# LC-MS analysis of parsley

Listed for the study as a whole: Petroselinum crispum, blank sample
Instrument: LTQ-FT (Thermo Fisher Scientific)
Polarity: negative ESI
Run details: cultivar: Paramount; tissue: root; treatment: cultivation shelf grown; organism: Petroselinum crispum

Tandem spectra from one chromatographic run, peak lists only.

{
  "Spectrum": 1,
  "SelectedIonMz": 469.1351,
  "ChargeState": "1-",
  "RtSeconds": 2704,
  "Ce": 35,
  "ions": [[325.1060, 999], [367.1003, 230], [163.0216, 75], [407.2718, 39], [305.0888, 32], [160.9684, 24], [307.1281, 18]]
}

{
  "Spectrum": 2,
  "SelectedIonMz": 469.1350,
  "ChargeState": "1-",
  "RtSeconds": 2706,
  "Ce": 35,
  "ions": [[325.1564, 999], [367.1944, 213], [162.9807, 73], [305.1645, 48], [407.1943, 35], [161.0565, 15]]
}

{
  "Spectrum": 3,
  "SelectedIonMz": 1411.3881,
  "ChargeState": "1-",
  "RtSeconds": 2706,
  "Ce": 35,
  "ions": [[931.6232, 999]]
}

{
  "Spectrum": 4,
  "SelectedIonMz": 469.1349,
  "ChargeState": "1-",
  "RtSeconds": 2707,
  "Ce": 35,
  "ions": [[325.1191, 999], [367.2051, 191], [163.0710, 64], [407.1944, 53], [305.2358, 36], [161.0023, 24]]
}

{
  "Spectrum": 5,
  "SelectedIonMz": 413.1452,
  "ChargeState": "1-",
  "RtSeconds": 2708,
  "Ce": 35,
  "ions": [[209.0506, 999], [194.0184, 168], [179.0971, 77], [353.2037, 58], [371.2051, 33]]
}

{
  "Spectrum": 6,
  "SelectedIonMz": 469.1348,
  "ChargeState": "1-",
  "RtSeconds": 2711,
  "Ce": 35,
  "ions": [[325.0821, 999], [367.1741, 231], [163.0601, 76], [407.1200, 63], [305.0829, 34], [161.0627, 19]]
}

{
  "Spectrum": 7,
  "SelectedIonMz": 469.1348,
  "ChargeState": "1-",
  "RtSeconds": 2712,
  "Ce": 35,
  "ions": [[325.1222, 999], [367.2171, 213], [163.0406, 67], [407.1189, 52], [305.1507, 49], [160.9306, 12]]
}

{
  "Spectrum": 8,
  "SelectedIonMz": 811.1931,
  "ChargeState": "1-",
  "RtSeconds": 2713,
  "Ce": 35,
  "ions": [[767.2276, 999]]
}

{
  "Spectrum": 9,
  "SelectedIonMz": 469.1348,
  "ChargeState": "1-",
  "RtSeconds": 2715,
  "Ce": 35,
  "ions": [[325.1149, 999], [367.1876, 253], [162.9904, 72], [407.2616, 55], [305.1604, 44], [161.0452, 28]]
}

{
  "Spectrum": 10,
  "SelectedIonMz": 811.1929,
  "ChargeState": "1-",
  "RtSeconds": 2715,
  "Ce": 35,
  "ions": [[767.2186, 999]]
}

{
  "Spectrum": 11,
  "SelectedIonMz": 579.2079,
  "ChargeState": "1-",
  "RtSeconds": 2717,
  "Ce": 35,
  "ions": [[383.1900, 999], [531.2297, 170], [341.1760, 27], [561.1718, 19]]
}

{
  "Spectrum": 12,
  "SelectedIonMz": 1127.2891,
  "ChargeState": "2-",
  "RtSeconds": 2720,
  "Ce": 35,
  "ions": [[563.2604, 999], [832.3433, 128], [430.9987, 74]]
}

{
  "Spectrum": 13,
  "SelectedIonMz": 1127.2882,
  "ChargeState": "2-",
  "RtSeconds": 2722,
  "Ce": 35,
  "ions": [[563.2765, 999], [431.2867, 69], [833.2021, 64], [1196.7593, 33], [1197.7847, 25], [814.4493, 23]]
}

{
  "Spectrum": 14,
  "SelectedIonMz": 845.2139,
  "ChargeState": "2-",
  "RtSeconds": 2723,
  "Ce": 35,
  "ions": [[563.3293, 999], [1126.8790, 684], [800.0981, 268], [727.5671, 120], [462.2539, 111], [682.3762, 62], [389.3136, 60], [341.0782, 48], [749.5652, 44], [652.0540, 44], [801.0010, 43], [809.3063, 29], [455.3738, 28], [711.5552, 27]]
}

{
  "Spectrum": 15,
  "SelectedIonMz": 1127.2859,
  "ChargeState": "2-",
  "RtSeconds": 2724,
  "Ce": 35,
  "ions": [[563.3228, 999], [430.9572, 24], [553.3229, 21]]
}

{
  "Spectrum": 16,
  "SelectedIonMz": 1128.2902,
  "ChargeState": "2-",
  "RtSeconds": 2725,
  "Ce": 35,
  "ions": [[563.2064, 999]]
}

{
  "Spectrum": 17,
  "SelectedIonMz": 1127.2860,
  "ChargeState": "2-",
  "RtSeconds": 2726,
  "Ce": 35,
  "ions": [[563.2717, 999], [431.4734, 92], [998.3112, 58], [580.8540, 22]]
}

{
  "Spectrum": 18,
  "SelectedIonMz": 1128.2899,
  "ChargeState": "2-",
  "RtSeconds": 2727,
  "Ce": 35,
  "ions": [[563.2378, 999], [431.0900, 16], [564.2662, 10]]
}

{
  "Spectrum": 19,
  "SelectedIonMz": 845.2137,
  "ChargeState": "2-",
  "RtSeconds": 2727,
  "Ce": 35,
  "ions": [[563.3329, 999], [801.4639, 920], [800.4707, 862], [1127.0923, 572], [338.7792, 243], [668.9305, 207], [477.2769, 151], [827.4592, 136], [401.2568, 132], [582.3006, 112], [683.3864, 107], [1109.5054, 99], [475.5146, 96], [625.0964, 94]]
}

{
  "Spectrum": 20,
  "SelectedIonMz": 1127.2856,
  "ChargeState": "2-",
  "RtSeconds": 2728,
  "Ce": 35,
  "ions": [[563.1493, 999], [832.3137, 62], [833.1510, 22], [431.2272, 17]]
}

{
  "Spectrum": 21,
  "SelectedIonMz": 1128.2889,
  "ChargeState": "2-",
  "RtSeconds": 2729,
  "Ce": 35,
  "ions": [[563.2490, 999], [431.1900, 23], [564.2354, 20]]
}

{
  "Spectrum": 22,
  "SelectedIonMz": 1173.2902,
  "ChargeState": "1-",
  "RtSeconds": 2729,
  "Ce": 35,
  "ions": [[1153.3521, 999], [882.4260, 518], [609.1022, 339], [1154.0991, 281], [1152.1436, 262], [978.0725, 171], [607.9585, 164], [570.6918, 159], [606.5072, 136], [1043.7733, 85], [565.4441, 60]]
}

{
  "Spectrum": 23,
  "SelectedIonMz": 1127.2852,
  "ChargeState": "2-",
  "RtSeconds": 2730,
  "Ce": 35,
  "ions": [[563.2539, 999], [904.5177, 93], [831.2963, 75], [903.4811, 70], [789.7023, 53], [443.1292, 43], [998.5530, 38], [833.5383, 29]]
}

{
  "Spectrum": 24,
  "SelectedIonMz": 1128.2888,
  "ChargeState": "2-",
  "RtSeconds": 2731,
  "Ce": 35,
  "ions": [[563.2170, 999], [564.2623, 11]]
}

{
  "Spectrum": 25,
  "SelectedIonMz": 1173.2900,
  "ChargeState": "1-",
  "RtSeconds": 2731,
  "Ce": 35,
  "ions": [[1153.2808, 999], [842.5312, 504], [1142.4578, 256], [1154.1479, 195], [652.4503, 167], [789.2742, 156], [1152.6650, 92], [563.3766, 86], [607.4698, 71], [817.9111, 69]]
}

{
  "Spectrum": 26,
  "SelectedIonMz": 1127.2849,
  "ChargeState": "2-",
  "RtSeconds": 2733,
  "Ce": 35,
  "ions": [[563.3536, 999], [831.5708, 119], [431.1826, 81]]
}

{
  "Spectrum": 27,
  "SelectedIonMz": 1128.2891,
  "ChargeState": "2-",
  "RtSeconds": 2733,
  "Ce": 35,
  "ions": [[563.2351, 999], [564.3124, 27]]
}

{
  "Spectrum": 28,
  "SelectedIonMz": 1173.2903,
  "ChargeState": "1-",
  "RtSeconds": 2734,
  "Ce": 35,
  "ions": [[1153.0979, 999], [1154.1711, 355], [446.9774, 288]]
}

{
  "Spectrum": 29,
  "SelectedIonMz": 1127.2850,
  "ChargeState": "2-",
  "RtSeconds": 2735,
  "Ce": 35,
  "ions": [[563.2042, 999], [793.3654, 65], [832.2195, 26], [833.2786, 24]]
}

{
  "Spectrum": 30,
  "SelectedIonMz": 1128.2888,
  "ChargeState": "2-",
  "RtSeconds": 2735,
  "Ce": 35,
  "ions": [[563.2170, 999], [564.2588, 12]]
}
